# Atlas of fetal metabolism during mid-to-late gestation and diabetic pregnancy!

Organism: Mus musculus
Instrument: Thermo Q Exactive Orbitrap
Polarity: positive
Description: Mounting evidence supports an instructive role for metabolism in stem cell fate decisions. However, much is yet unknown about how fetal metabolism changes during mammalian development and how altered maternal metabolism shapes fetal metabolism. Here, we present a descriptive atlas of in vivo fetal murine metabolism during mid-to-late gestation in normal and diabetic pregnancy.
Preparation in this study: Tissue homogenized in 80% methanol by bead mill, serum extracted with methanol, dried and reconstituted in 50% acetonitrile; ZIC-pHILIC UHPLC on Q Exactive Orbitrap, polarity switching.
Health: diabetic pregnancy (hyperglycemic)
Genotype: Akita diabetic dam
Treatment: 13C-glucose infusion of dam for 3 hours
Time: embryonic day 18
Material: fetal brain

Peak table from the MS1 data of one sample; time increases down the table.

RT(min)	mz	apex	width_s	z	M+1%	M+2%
6.73	206.133	4.8e4	19	-	-	-
6.73	387.147	4.8e4	16	-	-	-
6.73	186.096	4.7e4	19	-	-	-
6.73	219.097	4.6e4	25	-	-	-
6.73	210.085	4.5e4	19	-	-	-
6.73	147.065	4.1e4	25	-	-	-
6.73	574.094	3.9e4	19	-	-	-
6.73	209.077	3.8e4	31	-	-	-
6.73	209.082	3.8e4	19	-	-	-
6.73	226.108	3.4e4	25	-	-	-
6.73	129.055	2.3e4	13	-	-	-
6.79	282.118	1.8e5	25	1	23	12
6.79	212.062	1.5e5	22	-	-	-
6.79	406.131	1.5e5	28	-	-	-
6.79	212.084	1.3e5	28	-	-	-
6.79	120.078	1.2e5	19	-	-	-
6.79	212.105	1.1e5	35	-	-	-
6.79	221.042	1.1e5	22	-	-	-
6.79	228.107	8.4e4	28	-	-	-
6.79	193.094	7.7e4	69	-	-	-
6.79	135.084	7.1e4	19	-	-	-
6.79	260.171	6.3e4	22	-	-	-
6.79	387.018	5.1e4	19	-	-	-
6.79	212.136	4.2e4	19	-	-	-
6.79	301.142	3.6e4	16	-	-	-
6.79	345.168	3.3e4	19	-	-	-
6.79	255.117	3.2e4	16	-	-	-
6.79	366.115	2.8e4	12	-	-	-
6.79	406.118	2.4e4	13	-	-	-
6.79	422.105	2.4e4	16	-	-	-
6.79	252.048	1.7e4	25	-	-	-
6.84	233.063	2.3e5	22	1	26	14
6.84	205.118	1.8e5	19	-	-	-
6.84	302.144	1.5e5	16	-	-	-
6.84	174.076	1.2e5	19	-	-	-
6.84	314.084	1.2e5	16	-	-	-
6.84	120.047	9.7e4	9	-	-	-
6.84	252.107	8.6e4	22	-	-	-
6.84	164.029	7.0e4	16	-	-	-
6.84	304.099	6.6e4	16	-	-	-
6.84	236.073	5.6e4	31	-	-	-
6.84	372.083	5.2e4	19	-	-	-
6.84	102.128	4.9e4	19	-	-	-
6.84	392.120	4.5e4	13	-	-	-
6.84	200.103	4.1e4	31	-	-	-
6.84	311.108	4.1e4	22	-	-	-
6.84	187.107	4.1e4	22	-	-	-
6.84	441.154	4.0e4	19	-	-	-
6.84	402.189	3.7e4	13	-	-	-
6.84	202.068	3.2e4	19	-	-	-
6.84	191.110	3.1e4	28	-	-	-
6.84	253.111	3.1e4	16	-	-	-
6.84	128.071	2.8e4	31	-	-	-
6.84	249.037	2.8e4	16	-	-	-
6.89	212.129	1.6e5	38	-	-	-
6.89	274.091	1.6e5	19	-	-	-
6.89	358.196	1.5e5	16	-	-	-
6.89	212.106	1.5e5	15	-	-	-
6.89	181.033	1.4e5	16	-	-	-
6.89	292.102	1.2e5	22	-	-	-
6.89	198.043	1.2e5	19	-	-	-
6.89	213.094	1.1e5	47	-	-	-
6.89	213.085	8.2e4	19	-	-	-
6.89	411.160	6.9e4	13	-	-	-
6.89	300.128	6.8e4	16	-	-	-
6.89	346.123	5.9e4	16	-	-	-
6.89	288.138	5.1e4	19	-	-	-
6.89	176.091	4.7e4	41	-	-	-
6.89	503.207	4.7e4	13	-	-	-
6.89	543.182	4.4e4	13	-	-	-
6.89	250.085	3.9e4	16	-	-	-
6.89	268.084	3.9e4	12	-	-	-
6.89	210.097	3.7e4	31	-	-	-
6.89	212.111	3.5e4	34	-	-	-
6.89	230.027	3.3e4	34	-	-	-
6.89	138.599	3.3e4	13	-	-	-
6.89	124.097	2.5e4	44	-	-	-
6.94	120.062	2.1e5	15	-	-	-
6.94	279.047	1.8e5	12	-	-	-
6.94	267.126	1.6e5	16	-	-	-
6.94	272.143	1.4e5	16	-	-	-
6.94	188.103	1.4e5	31	-	-	-
6.94	302.134	1.2e5	19	-	-	-
6.94	120.071	1.0e5	16	-	-	-
6.94	120.048	1.0e5	19	-	-	-
6.94	401.214	9.6e4	16	-	-	-
6.94	189.087	9.5e4	19	-	-	-
6.94	86.061	7.6e4	53	-	-	-
6.94	120.084	7.0e4	12	-	-	-
6.94	148.060	6.8e4	15	-	-	-
6.94	120.073	6.8e4	15	-	-	-
6.94	290.134	6.8e4	22	-	-	-
6.94	308.090	5.6e4	38	-	-	-
6.94	84.045	5.4e4	19	-	-	-
6.94	203.102	4.8e4	19	-	-	-
6.94	177.069	3.4e4	12	-	-	-
6.94	102.044	2.8e4	12	-	-	-
6.99	223.081	1.7e5	21	-	-	-
6.99	219.134	1.7e5	16	-	-	-
6.99	385.153	1.3e5	13	-	-	-
6.99	268.130	1.1e5	16	-	-	-
6.99	309.128	9.3e4	21	-	-	-
6.99	212.058	8.2e4	19	-	-	-
6.99	250.150	8.2e4	12	-	-	-
6.99	328.113	7.6e4	13	-	-	-
7.05	283.109	2.0e5	18	-	-	-
7.05	343.153	1.4e5	12	-	-	-
7.05	71.073	1.1e5	12	-	-	-
7.05	383.086	9.3e4	18	-	-	-
7.05	219.174	4.5e4	162	-	-	-
7.10	98.984	1.7e5	15	-	-	-
7.10	446.158	1.5e5	15	-	-	-
7.15	71.072	5.0e4	12	-	-	-
7.20	325.153	1.2e5	24	-	-	-
7.20	110.072	7.2e4	21	-	-	-
7.25	520.248	1.9e5	15	-	-	-
7.25	90.046	1.1e5	33	-	-	-
7.25	91.286	1.1e5	36	-	-	-
7.25	90.065	1.1e5	21	-	-	-
7.30	508.138	1.8e5	18	-	-	-
7.30	263.101	1.5e5	12	-	-	-
7.35	126.041	2.0e5	24	-	-	-
7.40	628.075	2.3e5	15	-	-	-
7.40	723.112	1.5e5	15	-	-	-
7.50	479.139	2.3e5	21	-	-	-
7.50	473.084	1.7e5	15	-	-	-
7.50	130.066	1.5e5	12	-	-	-
7.50	552.082	1.2e5	12	-	-	-
7.55	136.061	2.3e5	21	-	-	-
7.55	152.093	2.1e5	15	-	-	-
7.55	147.087	1.9e5	15	-	-	-
7.55	73.790	8.4e4	15	-	-	-
7.60	123.056	1.7e5	21	-	-	-
7.60	192.050	1.6e5	21	-	-	-
7.60	768.120	1.1e5	18	-	-	-
7.60	169.058	1.0e5	15	-	-	-
7.60	559.156	9.6e4	12	-	-	-
7.60	258.064	8.1e4	15	-	-	-
7.64	147.052	2.3e5	21	-	-	-
7.64	177.039	2.1e5	18	-	-	-
7.64	358.163	1.5e5	15	-	-	-
7.64	161.128	1.4e5	15	-	-	-
7.69	110.072	1.6e5	20	-	-	-
7.69	683.133	8.7e4	12	-	-	-
7.69	433.330	7.6e4	17	-	-	-
7.74	229.085	1.7e5	20	-	-	-
7.74	250.139	1.5e5	15	-	-	-
7.74	104.079	1.4e5	20	-	-	-
7.74	349.117	1.1e5	26	-	-	-
7.74	361.182	7.5e4	14	-	-	-
7.74	172.133	6.3e4	33	-	-	-
7.74	104.055	5.1e4	12	-	-	-
7.79	104.066	2.1e5	12	-	-	-
7.79	330.072	1.4e5	20	-	-	-
7.79	266.123	1.3e5	15	-	-	-
7.79	615.174	1.1e5	12	-	-	-
7.79	309.129	8.7e4	15	-	-	-
7.79	98.982	7.9e4	36	-	-	-
7.79	293.134	7.2e4	12	-	-	-
7.79	270.064	6.8e4	20	-	-	-
7.79	128.071	6.0e4	20	-	-	-
7.84	108.084	1.7e5	14	-	-	-
7.84	319.126	1.7e5	11	-	-	-
7.84	616.171	1.3e5	17	-	-	-
7.84	523.146	1.3e5	14	-	-	-
7.84	105.085	1.2e5	14	-	-	-
7.84	531.136	1.1e5	27	-	-	-
7.84	238.045	1.0e5	30	-	-	-
7.84	391.137	9.8e4	11	-	-	-
7.84	148.107	8.0e4	17	-	-	-
7.84	227.113	7.2e4	12	-	-	-
7.84	297.147	6.9e4	12	-	-	-
7.89	291.084	1.9e5	26	-	-	-
7.89	104.077	1.1e5	20	-	-	-
7.89	524.144	1.0e5	21	-	-	-
7.89	330.142	8.2e4	17	-	-	-
7.89	89.071	6.2e4	23	-	-	-
7.89	293.091	5.4e4	14	-	-	-
7.89	80.050	5.1e4	17	-	-	-
7.94	287.136	1.8e5	21	-	-	-
7.94	84.045	1.7e5	21	-	-	-
7.94	148.066	1.5e5	18	-	-	-
7.94	471.140	1.4e5	21	-	-	-
7.94	273.075	1.0e5	23	-	-	-
7.94	175.071	9.7e4	27	-	-	-
7.94	425.043	8.3e4	21	-	-	-
7.98	550.205	2.1e5	15	-	-	-
7.98	156.042	1.7e5	24	-	-	-
7.98	86.096	1.3e5	15	-	-	-
7.98	194.139	9.9e4	117	-	-	-
7.98	104.106	7.7e4	15	-	-	-
7.98	91.784	7.5e4	12	-	-	-
7.98	80.973	7.2e4	21	-	-	-
8.03	367.063	2.1e5	18	-	-	-
8.03	185.048	2.0e5	21	-	-	-
8.03	339.107	1.9e5	21	-	-	-
8.03	582.210	1.4e5	21	-	-	-
8.03	148.055	1.4e5	21	-	-	-
8.03	367.158	1.4e5	12	-	-	-
8.03	136.051	1.4e5	9	-	-	-
8.03	339.142	1.3e5	24	-	-	-
8.03	421.111	8.7e4	21	-	-	-
8.03	177.148	7.4e4	163	-	-	-
8.03	150.047	6.9e4	21	-	-	-
8.03	353.107	6.6e4	15	-	-	-
8.03	71.073	6.2e4	15	-	-	-
8.03	180.160	6.0e4	40	-	-	-
8.03	150.019	5.2e4	19	-	-	-
8.03	71.072	3.6e4	24	-	-	-
8.08	148.013	1.8e5	21	-	-	-
8.08	168.044	1.7e5	22	-	-	-
8.08	367.218	1.7e5	18	-	-	-
8.08	331.069	1.3e5	21	-	-	-
8.08	183.964	9.7e4	24	-	-	-
8.08	192.168	8.5e4	116	-	-	-
8.08	164.092	8.2e4	25	-	-	-
8.08	158.154	6.6e4	33	-	-	-
8.08	345.106	5.6e4	16	-	-	-
8.14	246.079	1.6e5	25	-	-	-
8.14	389.121	1.5e5	21	-	-	-
8.14	336.140	1.4e5	16	-	-	-
8.14	176.118	9.0e4	22	-	-	-
8.14	513.139	7.1e4	13	-	-	-
8.14	384.114	6.8e4	19	-	-	-
8.14	274.068	6.7e4	13	-	-	-
8.14	119.090	5.4e4	13	-	-	-
8.19	116.034	2.0e5	22	-	-	-
8.19	279.118	2.0e5	22	-	-	-
8.19	88.040	2.0e5	19	-	-	-
8.19	359.121	1.2e5	19	-	-	-
8.19	222.029	1.1e5	22	-	-	-
8.19	263.049	8.9e4	40	-	-	-
8.19	144.065	8.1e4	40	-	-	-
8.19	177.100	8.1e4	16	-	-	-
8.19	198.085	7.9e4	15	-	-	-
8.19	329.149	6.5e4	12	-	-	-
8.19	136.021	6.1e4	428	-	-	-
8.19	485.129	5.9e4	19	-	-	-
8.19	298.096	5.2e4	16	-	-	-
8.19	73.065	3.4e4	28	-	-	-
8.24	116.071	1.9e5	37	-	-	-
8.24	137.055	1.6e5	19	-	-	-
8.24	360.150	1.4e5	28	1	23	-
8.24	428.179	7.8e4	15	-	-	-
8.24	176.076	6.5e4	15	-	-	-
8.24	113.071	6.2e4	19	-	-	-
8.24	359.147	4.9e4	34	-	-	-
8.24	387.190	4.2e4	18	-	-	-
8.24	259.113	3.7e4	28	-	-	-
8.24	74.024	2.7e4	12	-	-	-
8.30	245.113	2.3e5	22	1	12	-
8.30	212.084	8.0e4	12	-	-	-
8.30	275.052	7.7e4	19	-	-	-
8.30	320.074	5.5e4	12	-	-	-
8.30	270.100	4.9e4	19	-	-	-
8.30	560.078	4.4e4	15	-	-	-
8.30	307.061	4.1e4	15	-	-	-
8.30	238.092	4.0e4	25	-	-	-
8.35	511.096	2.0e5	18	1	20	-
8.35	302.063	1.4e5	25	-	-	-
8.35	112.051	1.4e5	19	-	-	-
8.35	195.003	1.3e5	15	-	-	-
8.35	306.058	1.0e5	15	-	-	-
8.35	88.113	8.2e4	19	-	-	-
8.35	360.060	5.1e4	12	-	-	-
8.35	193.058	4.4e4	15	-	-	-
8.35	308.065	3.3e4	15	-	-	-
8.35	125.071	3.3e4	193	-	-	-
8.35	178.071	3.2e4	19	-	-	-
8.35	101.071	2.0e4	169	-	-	-
8.35	117.066	1.5e4	28	-	-	-
8.40	190.047	2.1e5	22	-	-	-
8.40	282.118	2.0e5	19	-	-	-
8.40	310.113	1.8e5	22	1	16	-
8.40	431.072	9.5e4	19	-	-	-
8.40	164.055	4.0e4	28	-	-	-
8.40	248.053	4.0e4	15	-	-	-
8.40	256.263	3.3e4	46	-	-	-
8.40	365.105	3.3e4	22	-	-	-
8.40	167.147	2.4e4	72	-	-	-
8.45	276.119	1.6e5	22	1	17	22
8.45	212.061	1.3e5	19	-	-	-
8.45	611.100	1.2e5	22	1	36	-
8.45	205.082	9.5e4	22	-	-	-
8.45	187.019	9.2e4	22	-	-	-
8.45	600.049	7.0e4	12	-	-	-
8.45	916.143	6.3e4	12	-	-	-
8.45	340.027	5.9e4	28	-	-	-
8.45	508.109	5.9e4	19	-	-	-
8.45	383.217	3.8e4	197	-	-	-
8.45	427.936	3.3e4	15	-	-	-
8.45	207.097	2.8e4	15	-	-	-
8.45	308.028	2.2e4	43	-	-	-
8.45	306.093	2.1e4	15	-	-	-
8.45	247.093	1.8e4	19	-	-	-
8.45	235.169	1.7e4	15	-	-	-
8.45	365.206	1.6e4	19	-	-	-
8.50	342.069	2.1e5	19	1	11	-
8.50	172.072	9.3e4	22	-	-	-
8.50	630.071	8.5e4	19	-	-	-
8.50	752.072	7.7e4	15	-	-	-
8.50	400.244	7.6e4	210	-	-	-
8.50	184.143	6.7e4	19	-	-	-
8.50	212.117	4.8e4	19	-	-	-
8.50	877.046	4.0e4	16	-	-	-
8.50	332.156	3.8e4	22	-	-	-
8.50	280.102	3.1e4	12	-	-	-
8.50	292.102	3.1e4	19	-	-	-
8.50	450.005	3.1e4	19	-	-	-
8.50	319.124	2.6e4	22	-	-	-
8.50	405.008	1.5e4	15	-	-	-
8.55	855.065	2.3e5	15	1	32	-
8.55	450.018	2.3e5	19	-	-	-
8.55	491.032	1.2e5	22	1	28	-
8.55	136.062	1.1e5	71	-	-	-
8.55	180.087	1.0e5	22	-	-	-
8.55	146.027	7.3e4	22	-	-	-
8.55	639.124	7.2e4	22	-	-	-
8.55	255.064	6.9e4	25	-	-	-
8.55	506.013	6.3e4	19	-	-	-
8.55	260.053	6.3e4	19	-	-	-
8.55	212.075	4.9e4	28	-	-	-
8.55	138.055	4.5e4	19	-	-	-
8.55	146.980	4.2e4	279	-	-	-
8.55	279.686	3.9e4	22	-	-	-
8.55	313.175	3.8e4	297	-	-	-
8.55	347.024	3.4e4	12	-	-	-
8.55	422.036	3.3e4	19	-	-	-
8.55	468.016	3.1e4	19	-	-	-
8.55	210.061	2.8e4	65	-	-	-
8.55	288.119	2.8e4	16	-	-	-
8.55	318.129	1.8e4	16	-	-	-
8.55	150.076	1.5e4	15	-	-	-
8.55	143.039	1.4e4	25	-	-	-
8.60	615.154	1.5e5	22	1	30	-
8.60	212.011	1.3e5	16	-	-	-
8.60	212.176	8.3e4	25	-	-	-
8.60	175.082	7.3e4	19	-	-	-
8.60	171.005	3.3e4	12	-	-	-
8.60	212.052	3.2e4	22	-	-	-
8.60	252.144	2.7e4	218	-	-	-
8.60	428.268	2.4e4	13	-	-	-
8.60	257.042	2.4e4	12	-	-	-
8.60	432.237	1.9e4	274	-	-	-
8.60	262.069	1.8e4	12	-	-	-
8.60	173.081	1.3e4	66	-	-	-
8.65	109.076	2.1e5	22	-	-	-
8.65	749.107	1.3e5	12	-	-	-
8.65	262.103	1.1e5	37	-	-	-
8.65	142.043	4.4e4	34	-	-	-
8.65	466.061	4.3e4	15	-	-	-
8.65	110.080	4.1e4	25	-	-	-
8.65	347.167	2.7e4	15	-	-	-
8.65	277.139	2.7e4	12	-	-	-
8.65	280.263	2.1e4	122	-	-	-
8.65	277.199	2.0e4	19	-	-	-
8.65	372.189	1.5e4	12	-	-	-
8.65	227.212	1.4e4	25	-	-	-
8.71	710.074	2.2e5	16	1	19	-
8.71	142.019	7.6e4	28	-	-	-
8.71	890.126	6.1e4	12	-	-	-
8.71	469.105	3.8e4	25	-	-	-
8.71	732.055	3.3e4	12	-	-	-
8.71	422.224	2.9e4	22	-	-	-
8.71	284.079	2.6e4	25	-	-	-
8.71	156.128	2.3e4	40	-	-	-
8.76	241.049	1.8e5	19	-	-	-
8.76	142.006	1.3e5	22	-	-	-
8.76	446.046	1.2e5	16	-	-	-
8.76	142.070	1.0e5	16	-	-	-
8.76	851.093	9.6e4	16	-	-	-
8.76	142.038	5.5e4	12	-	-	-
8.76	142.015	3.7e4	22	-	-	-
8.76	142.017	3.5e4	19	-	-	-
8.76	327.008	3.1e4	171	-	-	-
8.76	382.134	2.5e4	28	-	-	-
8.76	246.049	2.3e4	12	-	-	-
8.76	315.185	2.3e4	16	-	-	-
8.76	262.026	2.0e4	12	-	-	-
8.76	431.091	1.7e4	16	-	-	-
8.76	272.087	1.6e4	19	-	-	-
8.76	191.139	1.5e4	16	-	-	-
8.81	305.027	1.7e5	25	-	-	-
8.81	220.003	1.3e5	25	-	-	-
8.81	847.121	1.2e5	12	-	-	-
8.81	343.012	9.7e4	22	-	-	-
8.81	466.020	8.9e4	16	-	-	-
8.81	143.023	8.0e4	28	-	-	-
8.81	587.066	6.2e4	16	-	-	-
8.81	232.140	5.3e4	16	-	-	-
8.81	157.074	4.6e4	46	-	-	-
8.81	607.039	4.0e4	12	-	-	-
8.81	205.035	3.8e4	34	-	-	-
8.81	204.134	3.3e4	12	-	-	-
8.81	631.092	3.2e4	12	-	-	-
8.81	205.022	2.9e4	16	-	-	-
8.81	245.089	2.8e4	16	-	-	-
8.81	382.067	2.1e4	12	-	-	-
8.81	312.131	2.1e4	12	-	-	-
8.81	261.155	1.9e4	19	-	-	-
